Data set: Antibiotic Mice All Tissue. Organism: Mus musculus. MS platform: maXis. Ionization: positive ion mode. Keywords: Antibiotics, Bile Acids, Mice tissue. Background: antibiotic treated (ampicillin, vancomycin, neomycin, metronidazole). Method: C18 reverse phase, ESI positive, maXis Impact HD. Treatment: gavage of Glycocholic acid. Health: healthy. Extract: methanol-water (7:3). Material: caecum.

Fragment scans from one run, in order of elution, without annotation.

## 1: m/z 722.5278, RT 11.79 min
mz <- c(117.093, 369.224, 495.256, 496.262, 497.262, 551.329, 552.346, 607.331, 607.398, 608.396, 663.460, 664.464, 685.441, 686.436)
intensity <- c(4, 5, 12, 6, 6, 16, 8, 4, 19, 6, 18, 5, 100, 9)

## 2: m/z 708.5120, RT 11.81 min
mz <- c(439.210, 495.145, 495.263, 496.268, 551.230, 551.332, 552.335, 553.341, 607.394, 608.393, 609.399, 663.453, 664.458, 665.466)
intensity <- c(11, 7, 75, 28, 7, 100, 33, 8, 68, 38, 14, 56, 23, 6)

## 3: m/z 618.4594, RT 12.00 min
mz <- c(80.948, 121.101, 373.967, 393.892, 560.440, 560.503, 561.384, 561.505, 562.516)
intensity <- c(6, 4, 3, 3, 9, 100, 3, 32, 8)

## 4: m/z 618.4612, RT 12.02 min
mz <- c(80.951, 560.431, 560.503, 561.513, 562.512, 615.585)
intensity <- c(5, 5, 100, 38, 7, 3)

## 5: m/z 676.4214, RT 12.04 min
mz <- c(198.876, 560.504, 561.501, 562.497, 562.555)
intensity <- c(4, 100, 41, 11, 4)

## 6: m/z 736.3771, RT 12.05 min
mz <- c(141.155, 196.865, 198.862, 200.852, 202.040, 560.420, 560.501, 561.516, 562.514)
intensity <- c(4, 7, 11, 5, 4, 7, 100, 41, 8)

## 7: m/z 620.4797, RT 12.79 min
mz <- c(80.946, 95.088, 113.111, 159.120, 287.101, 290.934, 393.968, 415.974, 455.957, 540.014, 562.521, 563.533, 585.404)
intensity <- c(37, 36, 33, 30, 39, 34, 44, 46, 33, 100, 88, 44, 34)

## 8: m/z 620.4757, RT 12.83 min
mz <- c(242.899, 393.977, 418.959, 455.990, 457.979, 476.000, 477.989, 540.012, 562.512)
intensity <- c(35, 35, 35, 39, 45, 41, 81, 97, 100)
